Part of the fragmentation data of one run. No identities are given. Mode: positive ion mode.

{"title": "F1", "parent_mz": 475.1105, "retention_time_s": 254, "mzs": [156.907,201.056,201.107,215.049,218.939,219.859,251.132,253.253,264.738,268.856,272.102,281.924,287.081,288.087,288.097,289.094,303.110,304.119,306.916,311.013,321.123,322.121,322.146,323.129,331.104,346.894,349.108,349.133,360.141,381.928,388.163,389.170,411.115,417.207,429.100,473.172], "intensities": [238,305,419,267,524,400,248,267,409,400,743,248,343,352,448,371,1000,219,333,305,314,324,276,257,390,324,457,267,448,305,552,886,276,257,438,238]}

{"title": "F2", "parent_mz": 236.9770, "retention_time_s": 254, "mzs": [100.075,101.949,107.050,113.976,117.921,123.984,128.099,129.108,133.027,135.045,145.028,145.116,153.054,156.173,163.036,168.980,173.023,179.058,204.082,208.831,209.044,214.087,221.050,230.121,230.191,232.093], "intensities": [405,456,570,772,405,89,367,468,544,684,557,772,646,621,342,608,1000,405,646,316,962,215,405,316,759,987]}

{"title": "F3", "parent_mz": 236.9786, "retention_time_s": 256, "mzs": [105.033,106.981,107.049,133.032,134.039,135.041,138.050,145.025,146.033,146.137,163.036,163.932,163.958,168.978,173.027,190.094,191.033,209.044,210.050,211.046,219.028,235.161], "intensities": [129,88,126,160,214,136,184,163,116,95,146,41,37,139,109,105,228,1000,116,184,54,133]}

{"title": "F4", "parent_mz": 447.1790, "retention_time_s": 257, "mzs": [147.038,158.961,169.081,197.016,231.110,236.029,243.098,248.964,262.250,300.994,318.982,341.242,445.115,445.275], "intensities": [773,606,606,273,409,652,485,1000,318,394,454,470,424,606]}

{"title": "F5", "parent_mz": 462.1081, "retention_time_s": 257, "mzs": [130.065,131.072,157.059,171.090,187.074,202.096,203.108,215.105,220.193,233.115,236.873,245.029,271.310,283.025,298.926,331.783,333.093,333.172,334.158], "intensities": [1000,357,389,540,325,437,381,262,294,349,40,405,421,349,222,182,381,746,262]}

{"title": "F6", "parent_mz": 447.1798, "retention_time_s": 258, "mzs": [112.042,190.023,217.053,221.012,235.137,243.129,254.150,260.718,273.780,321.121,324.963,338.238,340.989,348.223,357.995,381.190,406.023,429.842,445.279], "intensities": [784,823,941,667,1000,941,588,333,490,510,823,549,412,823,451,745,568,804,510]}

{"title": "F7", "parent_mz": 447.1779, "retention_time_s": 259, "mzs": [123.044,131.973,168.941,171.067,187.107,212.126,217.118,235.882,272.317,284.876,298.991,323.218,330.881,341.871,345.184,345.247,351.021,359.246,365.151,375.214,384.359,441.536,444.951], "intensities": [965,772,877,596,754,333,88,421,491,526,702,649,667,474,281,211,702,509,561,175,1000,894,544]}

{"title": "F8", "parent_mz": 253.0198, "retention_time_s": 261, "mzs": [105.031,106.024,111.044,116.006,120.951,121.951,123.075,128.068,134.097,136.149,136.174,150.854,152.069,153.071,164.200,165.066,166.075,167.087,174.983,180.061,181.068,182.072,192.048,193.058,196.849,197.092,209.058,210.059,221.060,222.066,231.931,237.055,238.059,239.059,240.076,250.171], "intensities": [84,140,143,178,94,101,115,126,157,203,63,115,126,129,119,262,157,126,189,175,143,140,112,91,150,133,521,91,147,133,147,1000,210,112,133,119]}

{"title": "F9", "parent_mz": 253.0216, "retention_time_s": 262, "mzs": [112.865,115.052,130.076,140.059,141.069,142.071,152.064,153.070,155.036,155.083,162.169,164.062,166.069,168.045,169.064,176.947,179.058,180.879,181.067,182.076,188.004,195.041,196.054,208.053,209.062,210.069,216.939,220.051,221.060,222.056,229.908,234.951,237.055,237.247,238.061,239.065], "intensities": [171,120,99,106,137,158,336,233,134,116,161,120,134,68,123,106,103,161,370,147,205,127,134,134,510,582,110,140,661,147,103,116,1000,134,510,127]}

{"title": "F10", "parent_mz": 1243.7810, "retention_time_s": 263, "mzs": [107.964,120.984,149.958,175.046,179.842,242.937,290.073,291.076,292.059,305.078,306.087,323.004,323.088,324.210,339.906,354.130,480.980,596.994,652.299,717.661,719.170,724.673,783.891,823.753,834.596,853.241,925.501,930.927,937.820,943.975,944.029,946.042,974.068,994.762,1023.872,1050.619], "intensities": [336,289,266,383,602,391,312,328,250,484,227,312,1000,281,219,359,344,273,305,289,258,242,352,242,312,312,406,305,320,258,203,266,234,258,234,273]}

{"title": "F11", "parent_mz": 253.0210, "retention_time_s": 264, "mzs": [95.030,103.989,105.068,111.954,121.060,134.921,151.052,152.063,153.069,156.073,162.029,165.070,181.064,183.911,195.116,196.051,198.062,203.111,207.078,209.060,210.069,218.778,220.060,221.062,222.072,235.916,236.858,237.054,238.060,239.066,247.825], "intensities": [261,170,122,104,161,117,152,152,139,200,274,239,204,239,139,113,113,156,230,800,678,113,130,883,152,96,196,1000,617,126,174]}

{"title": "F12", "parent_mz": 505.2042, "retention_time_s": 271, "mzs": [115.956,156.950,169.102,181.064,227.119,228.077,236.157,262.121,285.044,306.192,317.058,331.214,389.036,396.095,405.353,425.845,429.966,430.127,430.288,430.392,430.520,463.246,487.062], "intensities": [698,714,603,524,508,476,571,159,825,1000,619,761,492,476,286,428,159,238,159,190,222,460,428]}

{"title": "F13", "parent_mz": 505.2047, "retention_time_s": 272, "mzs": [117.071,138.020,153.028,155.065,183.102,191.166,195.024,209.932,213.116,221.062,225.051,243.853,260.095,267.117,268.195,268.873,269.079,278.736,285.236,288.922,292.863,295.970,298.836,310.964,322.818,341.228,359.986,372.232,376.171,393.722,401.229,415.181,431.114,441.884,442.717,501.856], "intensities": [809,777,619,556,476,619,413,651,714,413,381,428,635,539,508,571,920,777,524,556,556,365,714,333,444,651,777,698,428,524,460,1000,746,682,603,539]}

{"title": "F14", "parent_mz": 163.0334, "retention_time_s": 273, "mzs": [107.052,108.053,146.096,153.972], "intensities": [1000,375,323,52]}

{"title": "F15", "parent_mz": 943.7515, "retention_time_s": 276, "mzs": [107.969,120.993,202.128,206.003,251.177,270.979,292.965,335.849,388.868,425.858,448.831,453.125,482.947,491.884,545.918,565.762,580.887,604.727,615.132,623.786,629.540,648.750,650.191,674.856,677.972,687.446,702.794,711.081,773.833,828.902,844.041,856.442,859.059,863.288,922.005,926.446], "intensities": [1000,605,384,186,477,395,314,186,384,384,302,407,244,233,198,291,360,372,442,372,430,349,233,151,384,233,395,419,233,372,349,221,512,337,384,442]}

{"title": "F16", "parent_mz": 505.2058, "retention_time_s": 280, "mzs": [132.986,198.068,205.115,222.915,236.944,250.102,256.905,266.135,279.787,323.222,327.145,331.827,347.929,388.758,392.790,405.838,437.031,461.389,503.314], "intensities": [244,356,367,211,444,267,500,378,222,489,444,122,56,433,522,156,500,211,1000]}

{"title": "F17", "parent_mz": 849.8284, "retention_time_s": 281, "mzs": [164.917,170.113,172.214,212.912,216.927,255.147,304.978,307.869,310.880,328.962,365.143,371.169,402.841,413.958,451.157,451.939,472.831,485.175,486.987,517.759,528.726,543.963,550.939,583.980,599.701,600.925,632.435,633.231,636.796,653.671,672.154,676.987,695.358,719.064,805.056,807.995], "intensities": [423,378,315,387,351,252,306,234,252,270,306,315,288,378,279,360,234,496,387,270,216,342,252,261,406,279,288,216,243,180,189,261,351,198,180,1000]}

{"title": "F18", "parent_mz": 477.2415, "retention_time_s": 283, "mzs": [139.142,145.107,156.091,158.064,158.968,167.097,188.080,197.092,201.043,207.035,208.883,211.090,243.098,248.120,250.179,251.183,251.271,292.886,310.827,329.193,331.095,332.955,338.169,343.166,356.039,377.156,429.104,438.176,439.294,475.314], "intensities": [198,152,51,143,215,169,186,321,143,186,122,211,156,118,1000,186,68,135,165,173,135,76,169,42,194,127,215,169,93,135]}

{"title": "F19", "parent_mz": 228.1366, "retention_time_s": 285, "mzs": [95.088,107.087,109.085,109.100,123.112,124.965,134.014,160.899,171.015,186.098,187.118,194.996], "intensities": [604,438,240,1000,375,417,594,396,583,250,542,250]}

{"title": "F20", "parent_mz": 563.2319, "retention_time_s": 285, "mzs": [150.969,162.993,173.085,194.036,250.171,282.818,284.034,292.900,315.356,333.220,337.104,341.210,342.973,364.991,372.248,402.841,409.834,416.180,459.984,476.234,511.249,526.618,533.473,553.792,559.568,561.443], "intensities": [867,600,244,756,933,800,1000,822,711,778,711,889,756,778,667,711,867,867,822,689,111,844,555,111,711,311]}

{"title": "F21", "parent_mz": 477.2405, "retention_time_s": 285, "mzs": [105.068,114.881,136.079,145.104,146.976,156.091,160.067,171.121,182.075,187.115,199.190,201.057,202.063,213.011,215.108,229.028,232.972,236.035,241.831,243.104,244.130,248.995,249.055,250.175,251.188,251.224,268.126,294.982,309.033,352.892,415.092,450.874,475.136], "intensities": [177,27,194,194,231,167,161,210,231,253,54,59,145,177,97,140,301,215,220,226,151,167,38,1000,274,274,317,215,204,151,134,151,237]}

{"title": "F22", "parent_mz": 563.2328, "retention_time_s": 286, "mzs": [95.084,193.050,203.914,208.978,232.237,237.082,238.042,248.920,250.181,276.931,288.959,302.155,305.844,305.948,308.918,309.173,320.174,322.743,332.222,337.105,356.930,361.059,363.723,401.121,412.736,414.768,419.883,429.043,429.282,481.858,487.321,497.252,500.342,528.836,532.269,543.620], "intensities": [742,604,604,742,914,690,845,517,621,604,914,793,862,655,569,534,759,552,724,742,673,759,828,828,673,759,776,914,776,742,1000,586,673,638,742,724]}

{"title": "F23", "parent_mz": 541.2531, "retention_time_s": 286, "mzs": [115.078,193.994,209.073,229.914,233.045,239.996,250.162,254.966,267.901,306.767,319.128,321.914,321.960,335.407,370.905,371.975,396.000,396.991,424.485,433.933,434.099,446.162,447.483,451.495,457.652,483.178,530.719], "intensities": [463,296,370,231,343,241,324,287,296,259,167,287,519,481,157,213,361,398,1000,250,333,287,380,352,343,241,231]}

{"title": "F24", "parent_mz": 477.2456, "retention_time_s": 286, "mzs": [143.009,144.078,151.981,170.069,172.084,182.024,182.070,187.074,187.137,194.999,197.099,198.090,202.164,215.099,216.098,247.136,250.143,250.174,250.817,251.179,259.105,271.015,279.118,301.146,302.197,303.003,307.157,313.080,317.062,335.178,339.213,369.186,384.976,393.209,393.722,416.176], "intensities": [118,147,201,112,230,99,112,128,169,150,118,99,172,89,105,125,105,1000,93,492,121,105,109,115,172,118,134,112,115,137,89,144,137,121,86,112]}

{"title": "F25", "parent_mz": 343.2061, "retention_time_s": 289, "mzs": [109.102,123.119,128.830,129.976,134.967,150.932,179.008,182.995,183.173,204.105,238.177,240.230,241.234,243.126,300.166,321.022], "intensities": [91,104,108,99,108,93,31,116,226,77,56,1000,217,21,85,79]}

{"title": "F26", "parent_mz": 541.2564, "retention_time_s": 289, "mzs": [117.091,156.838,158.121,166.029,175.985,216.912,230.047,230.086,232.920,243.080,250.178,289.125,305.830,317.168,321.932,330.961,339.081,342.910,344.031,375.025,395.984,424.807,432.802,433.955,455.178,525.915,539.289], "intensities": [691,655,709,800,636,691,836,491,545,818,727,582,582,545,964,909,473,545,309,345,873,582,727,1000,909,746,800]}

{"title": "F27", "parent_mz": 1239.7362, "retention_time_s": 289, "mzs": [122.978,226.945,236.090,250.174,313.880,318.989,319.057,319.156,320.057,337.225,338.085,341.044,341.118,365.151,398.988,413.375,419.887,511.790,542.776,591.900,604.800,688.558,739.866,772.300,782.894,840.073,842.954,844.237,870.208,927.906,943.999,944.974,973.659,979.941,1176.858,1184.312], "intensities": [92,99,67,102,67,102,1000,82,116,74,84,131,64,149,104,79,168,77,72,84,87,79,74,69,67,102,87,72,89,102,233,158,77,77,97,72]}

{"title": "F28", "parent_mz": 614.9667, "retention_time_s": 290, "mzs": [186.025,197.081,218.046,233.811,235.131,240.230,250.184,264.126,271.117,275.826,296.070,303.000,309.306,311.043,317.122,319.056,319.853,319.989,320.066,321.069,322.057,325.049,337.068,338.081,353.030,387.241,389.260,399.059,435.058,446.216,481.784,481.911,565.123,605.819,613.357], "intensities": [144,79,101,93,141,132,107,118,107,135,101,113,107,149,135,1000,62,28,158,146,90,99,144,113,104,85,113,45,79,135,110,51,101,141,51]}

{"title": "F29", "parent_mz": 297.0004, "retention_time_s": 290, "mzs": [115.054,128.061,129.068,139.054,141.070,142.072,152.061,153.069,155.050,157.064,165.067,168.056,169.064,170.069,173.058,181.064,183.082,185.060,186.064,195.078,196.050,197.060,198.064,210.065,211.077,213.054,215.065,223.075,225.053,226.060,239.067,241.085,242.088,253.050,269.046,269.081], "intensities": [108,55,87,56,238,53,119,106,55,442,60,84,397,90,40,120,54,366,43,42,44,437,154,40,43,156,73,57,272,64,41,1000,281,51,69,54]}

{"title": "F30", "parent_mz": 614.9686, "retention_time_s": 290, "mzs": [94.993,142.050,150.825,176.062,193.056,215.026,223.921,250.168,296.056,297.050,297.105,313.912,315.147,316.049,317.321,319.055,319.236,319.745,320.062,321.157,322.196,325.060,337.021,337.068,338.075,344.039,355.034,364.243,391.183,396.214,398.022,408.155,440.709,514.188,553.128,570.872], "intensities": [95,68,49,79,113,86,79,44,86,79,159,66,93,97,62,1000,192,49,358,66,60,300,86,64,64,84,46,77,44,79,97,66,97,108,46,62]}

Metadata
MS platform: maXis
Method: Bruker maXis qTOF, C18, positive ESI, data-dependent MS/MS
Extract: methanol
Material: Cyclo(tryptophyltryptophyl)
Run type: standard
Study: Pretwick Phytochemical Library (NIH)
